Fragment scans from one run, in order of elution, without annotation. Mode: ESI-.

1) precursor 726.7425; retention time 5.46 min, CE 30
156.9915(188) 334.8372(440) 432.8078(1000) 504.7566(337) 530.7996(485) 602.7292(221) 602.7482(443)

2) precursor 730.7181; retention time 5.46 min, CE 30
374.7823(356) 376.9018(232) 436.8382(192) 436.9086(192) 472.7458(1000) 490.7824(407) 532.7968(276) 570.7178(615) 570.7433(220) 588.7141(134)

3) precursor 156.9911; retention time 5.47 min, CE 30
59.0153(1000)

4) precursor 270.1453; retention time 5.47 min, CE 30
59.0143(1000) 151.0499(42) 169.0623(45)

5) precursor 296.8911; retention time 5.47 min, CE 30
59.0146(1000) 100.9719(89) 190.8990(32) 198.8925(33)

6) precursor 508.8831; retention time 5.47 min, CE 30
59.0132(557) 156.9901(1000) 158.9925(366) 214.9228(319) 366.7704(556)

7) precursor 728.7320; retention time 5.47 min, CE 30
156.9892(241) 334.8391(586) 336.8336(353) 390.8071(443) 432.8162(1000) 434.8283(602) 488.7744(850) 506.7462(289) 530.7854(332) 530.7990(591)

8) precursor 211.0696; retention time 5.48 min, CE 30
98.0052(547) 124.0166(1000) 125.0324(309) 150.0091(508) 151.0503(340)

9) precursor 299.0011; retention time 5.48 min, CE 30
59.0142(840) 59.9842(35) 60.9943(55) 98.9490(689) 102.9708(23) 157.0358(219) 200.8895(21) 201.0246(84) 223.0357(56) 236.8611(1000)

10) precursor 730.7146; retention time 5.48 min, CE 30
156.9870(157) 336.8385(192) 374.7740(303) 432.8058(174) 436.8962(284) 472.7239(318) 472.7537(1000) 490.7899(556) 513.6784(190) 570.7204(999)

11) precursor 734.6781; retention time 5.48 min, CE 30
156.9888(30) 432.7488(25) 474.7382(104) 512.6854(1000) 530.7203(179) 551.8839(112) 610.6508(118) 610.6682(384) 628.6930(344)

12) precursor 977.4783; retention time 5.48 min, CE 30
721.2456(14) 721.2675(21) 977.4816(1000)

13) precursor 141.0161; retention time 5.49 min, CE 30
59.0149(1000)

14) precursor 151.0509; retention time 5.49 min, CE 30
59.0169(1000)

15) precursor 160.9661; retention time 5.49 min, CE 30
59.0134(212) 60.9934(1000) 72.9701(132)

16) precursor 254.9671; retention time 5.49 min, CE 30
59.0142(1000)

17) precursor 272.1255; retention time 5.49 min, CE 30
59.0153(160) 60.9932(1000) 107.0631(246) 151.0535(219)

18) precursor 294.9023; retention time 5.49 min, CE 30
59.0137(1000) 100.9453(23) 132.9364(40) 188.9026(61) 236.8673(48)

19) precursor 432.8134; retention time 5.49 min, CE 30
98.9531(23) 236.8613(1000) 236.9938(58) 238.8620(44) 252.8310(52) 270.8441(31) 376.7393(27) 376.7760(46)

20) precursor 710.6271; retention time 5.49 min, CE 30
410.8826(68) 416.8376(289) 512.6948(1000) 514.6769(700) 514.7143(227) 568.6468(397) 586.6165(81) 610.6754(330) 612.6519(83) 648.6271(467)

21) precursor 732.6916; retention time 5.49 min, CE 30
376.7760(256) 392.8835(261) 472.7525(229) 474.7265(172) 474.7632(172) 492.8953(468) 528.7193(1000) 572.7272(473) 626.7034(528) 634.6371(199)

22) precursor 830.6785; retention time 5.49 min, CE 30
60.9925(93) 156.9887(100) 430.7310(248) 528.7225(915) 572.7180(1000) 626.6910(199)

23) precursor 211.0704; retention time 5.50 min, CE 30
57.9771(566) 98.0041(307) 124.0175(1000) 140.0296(147)

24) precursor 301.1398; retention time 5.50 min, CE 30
59.0139(547) 98.9514(515) 203.0242(461) 238.8616(1000) 238.8766(300)

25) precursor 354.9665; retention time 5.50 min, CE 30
59.0141(1000) 60.9947(26) 114.9800(104) 156.9917(145) 158.9580(79) 159.0172(55)

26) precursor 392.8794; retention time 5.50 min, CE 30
59.0142(1000) 156.9904(251) 188.9026(62) 230.9161(56) 236.8637(90) 238.8566(98)

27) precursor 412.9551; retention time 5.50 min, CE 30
59.0135(83) 173.0112(31) 217.0033(1000)

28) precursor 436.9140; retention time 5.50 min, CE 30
98.9454(21) 141.0202(141) 142.9821(120) 156.9902(32) 236.8610(1000) 238.8645(111) 240.8750(22) 240.9578(89) 374.7761(84)

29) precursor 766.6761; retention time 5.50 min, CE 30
156.9887(524) 472.7641(910) 518.6790(477) 570.7274(1000)

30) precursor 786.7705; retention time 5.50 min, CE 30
350.8634(177) 392.8787(562) 448.8508(1000) 546.8290(772) 590.9000(459)

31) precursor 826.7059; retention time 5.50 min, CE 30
156.9931(125) 586.8000(482) 630.7587(1000)

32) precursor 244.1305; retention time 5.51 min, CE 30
73.0399(1000)

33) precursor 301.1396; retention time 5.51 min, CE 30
59.0152(224) 59.0207(96) 59.9851(97) 98.9469(395) 100.9480(252) 123.0899(417) 163.0854(107) 201.0355(178) 238.8596(1000)

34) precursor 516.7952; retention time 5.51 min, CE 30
220.8848(415) 320.8226(1000) 320.8383(333) 320.8571(222) 376.7561(843) 378.7709(121) 460.7446(399)

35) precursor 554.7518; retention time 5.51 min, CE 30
156.9868(855) 158.9959(214) 252.8920(270) 294.8980(583) 296.8727(334) 296.8976(272) 350.8676(1000) 350.8866(295) 392.8812(144) 448.7450(257)

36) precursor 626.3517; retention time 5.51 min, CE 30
430.7447(59) 511.3134(65) 608.3374(141) 626.3506(1000)

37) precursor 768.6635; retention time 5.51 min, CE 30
156.9921(1000) 450.8372(424)

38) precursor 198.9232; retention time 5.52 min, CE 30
59.0150(579) 60.9939(1000) 98.9489(225) 100.9642(227) 116.9353(489)

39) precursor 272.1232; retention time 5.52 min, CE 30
60.9941(1000) 107.0604(27)

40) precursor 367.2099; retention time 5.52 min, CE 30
210.1223(1000)

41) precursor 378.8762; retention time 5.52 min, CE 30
59.0139(370) 141.0143(382) 156.9877(81) 182.9161(1000) 236.8632(148) 238.8623(199) 240.8683(499)

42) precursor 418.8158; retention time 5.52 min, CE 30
182.9173(417) 220.8923(486) 276.8596(192) 320.8275(1000)

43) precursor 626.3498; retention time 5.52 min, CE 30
358.8888(48) 374.7830(49) 466.7947(55) 511.3376(86) 608.3425(104) 626.3530(1000)

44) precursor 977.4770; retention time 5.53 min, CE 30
721.2544(103) 977.4868(1000)

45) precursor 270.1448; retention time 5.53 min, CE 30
59.0154(1000) 151.0537(52) 196.1009(60)

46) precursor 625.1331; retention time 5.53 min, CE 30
281.0056(1000)

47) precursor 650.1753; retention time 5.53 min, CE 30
61.9888(1000) 512.6719(252) 590.1772(765) 590.2227(90)

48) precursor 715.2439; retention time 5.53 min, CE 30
127.0473(124) 587.1618(400) 587.1892(1000)

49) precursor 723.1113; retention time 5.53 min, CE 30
135.0300(272) 625.1412(1000)

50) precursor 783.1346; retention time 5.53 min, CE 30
587.1862(1000) 625.1512(22) 685.1851(70)

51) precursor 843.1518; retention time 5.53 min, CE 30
587.1397(208) 587.1846(1000) 625.1400(65) 685.1580(203) 685.1887(135)

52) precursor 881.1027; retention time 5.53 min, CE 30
156.9930(388) 587.1765(375) 587.1955(1000) 625.1617(258) 723.0998(416)

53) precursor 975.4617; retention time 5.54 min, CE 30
721.2244(104) 721.2545(104) 739.2354(211) 975.4527(1000)

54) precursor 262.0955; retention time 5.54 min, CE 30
59.0169(547) 61.9978(561) 72.9659(761) 126.0575(1000) 162.0245(227)

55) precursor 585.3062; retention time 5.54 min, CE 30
585.3057(1000)

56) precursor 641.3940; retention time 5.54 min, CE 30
641.3242(164) 641.3615(66) 641.4042(1000)

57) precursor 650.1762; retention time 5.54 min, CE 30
61.9881(1000) 512.6957(86) 590.1926(895) 650.1857(96)

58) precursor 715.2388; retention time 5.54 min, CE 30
127.0522(78) 585.3372(67) 587.1850(1000) 587.2142(111) 587.3148(22)

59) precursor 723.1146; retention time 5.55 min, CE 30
135.0297(520) 625.1422(1000)

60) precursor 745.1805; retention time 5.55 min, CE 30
156.9892(31) 587.1846(1000) 625.1349(28)

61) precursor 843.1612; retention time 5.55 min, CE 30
587.1482(150) 587.1833(1000) 685.1265(324) 685.1655(297)

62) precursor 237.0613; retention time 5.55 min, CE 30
43.0190(62) 59.0166(219) 59.9860(626) 72.9647(122) 87.0110(266) 98.9488(1000) 158.9575(929)

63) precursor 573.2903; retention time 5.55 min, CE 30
397.2155(127) 458.2358(136) 494.2107(425) 511.2445(96) 555.2856(1000) 573.2877(508)

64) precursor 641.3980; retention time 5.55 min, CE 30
597.2974(345) 641.3931(1000)

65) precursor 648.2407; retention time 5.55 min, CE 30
587.1747(52) 588.1838(1000)

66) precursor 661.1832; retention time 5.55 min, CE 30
72.9936(1000) 430.7306(83) 587.1821(292) 661.1918(826)

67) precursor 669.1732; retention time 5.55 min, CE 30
475.0885(38) 587.1823(79) 609.1565(260) 625.1414(1000) 625.3160(26)

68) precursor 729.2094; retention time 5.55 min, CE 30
587.1673(318) 587.1913(1000) 609.1483(185) 609.1725(370) 669.1958(194)

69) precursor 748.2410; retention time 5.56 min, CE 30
159.0295(307) 160.0610(1000) 587.1752(147) 588.1907(295)

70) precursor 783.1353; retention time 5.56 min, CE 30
587.1395(33) 587.1794(1000) 588.2196(82) 625.1409(68) 685.1764(71)

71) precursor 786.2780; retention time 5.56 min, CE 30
171.0760(133) 198.0894(1000) 588.1958(369)

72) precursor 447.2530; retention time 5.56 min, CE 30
145.1003(361) 227.0986(150) 278.8572(1000) 341.2179(553) 403.1215(902) 425.2438(206)

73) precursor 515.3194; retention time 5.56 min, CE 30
220.8925(91) 256.9450(295) 328.9422(111) 441.3143(774) 471.3012(1000) 485.2852(135) 485.3045(879)

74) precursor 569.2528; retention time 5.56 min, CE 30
60.9952(43) 569.2579(1000)

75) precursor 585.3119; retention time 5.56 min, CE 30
416.7743(281) 585.3099(1000)

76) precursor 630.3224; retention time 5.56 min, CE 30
612.3110(127) 630.3232(1000)

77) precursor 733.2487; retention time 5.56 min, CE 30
145.0623(1000) 587.1804(894)

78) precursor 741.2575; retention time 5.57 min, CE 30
126.0559(66) 153.0643(383) 587.1588(250) 587.1863(1000)

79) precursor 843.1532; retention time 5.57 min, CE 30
255.0623(222) 587.1642(589) 587.1947(631) 685.1995(1000)

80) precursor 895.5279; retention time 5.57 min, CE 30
156.9921(19) 851.4935(125) 851.5170(51) 895.5289(1000)

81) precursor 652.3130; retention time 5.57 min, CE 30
61.9904(150) 63.9918(51) 608.2935(52) 652.3177(1000)

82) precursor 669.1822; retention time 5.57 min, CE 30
475.0903(53) 587.1709(80) 587.1974(55) 609.1313(116) 609.1626(296) 625.1377(1000) 669.1762(45)

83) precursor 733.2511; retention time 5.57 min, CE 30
145.0618(1000) 587.1552(64) 587.1824(192)

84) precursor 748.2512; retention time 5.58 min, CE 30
61.9867(46) 159.0783(37) 160.0251(429) 160.0616(615) 587.1863(1000) 588.1876(429) 686.0984(309) 748.2512(81)

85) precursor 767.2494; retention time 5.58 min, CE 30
179.0553(1000) 587.1790(184) 609.1417(250) 609.1729(188) 625.1216(127) 625.1412(190) 625.1662(253) 669.1726(197) 707.1364(606) 723.1120(68)

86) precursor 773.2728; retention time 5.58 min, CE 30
185.0950(1000) 587.1637(713)

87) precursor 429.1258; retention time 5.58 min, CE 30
59.0169(189) 135.0364(645) 153.0636(152) 411.2182(1000)

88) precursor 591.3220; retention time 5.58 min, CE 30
591.2393(303) 591.2801(424) 591.3110(303) 591.3330(1000)

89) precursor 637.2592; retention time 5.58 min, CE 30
563.2075(212) 575.2183(107) 593.2064(41) 593.2361(190) 637.2675(1000)

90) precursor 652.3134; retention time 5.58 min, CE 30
61.9895(36) 587.1870(283) 652.3130(1000)

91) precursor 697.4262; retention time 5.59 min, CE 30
697.3143(483) 697.4118(345) 697.4361(1000)

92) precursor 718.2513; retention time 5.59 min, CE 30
88.0415(37) 130.0644(120) 587.1772(1000)

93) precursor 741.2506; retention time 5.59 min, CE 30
153.0657(86) 587.1806(1000)

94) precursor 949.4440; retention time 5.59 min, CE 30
721.2164(1000) 721.2457(308)

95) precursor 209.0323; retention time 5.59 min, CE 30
57.0326(655) 59.0161(1000) 85.0281(667) 89.0245(682)

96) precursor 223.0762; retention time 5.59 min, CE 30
59.0149(1000) 90.9768(276)

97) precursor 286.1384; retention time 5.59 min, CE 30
200.1706(1000)

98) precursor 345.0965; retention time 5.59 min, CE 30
153.0723(31) 220.8852(1000)

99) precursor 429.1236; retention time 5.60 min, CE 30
61.9900(99) 135.0319(1000)

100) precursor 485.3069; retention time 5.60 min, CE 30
145.0919(35) 145.1008(35) 228.1711(59) 441.2292(20) 485.3128(1000)

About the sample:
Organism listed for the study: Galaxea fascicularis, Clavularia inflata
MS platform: ABI Sciex 6600 TripleTOF
Study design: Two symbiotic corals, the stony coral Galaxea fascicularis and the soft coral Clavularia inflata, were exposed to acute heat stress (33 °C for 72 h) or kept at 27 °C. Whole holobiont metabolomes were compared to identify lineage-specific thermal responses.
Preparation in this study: Frozen holobiont ground, extracted with methanol/acetonitrile/water (2:2:1), dried, reconstituted in acetonitrile/water; HILIC (BEH Amide) LC-MS/MS on TripleTOF 6600, IDA, positive and negative modes.
Material: whole coral holobiont
Time: 72 h
Method: HILIC, negative mode
Treatment: heat stress (33 °C)
Project: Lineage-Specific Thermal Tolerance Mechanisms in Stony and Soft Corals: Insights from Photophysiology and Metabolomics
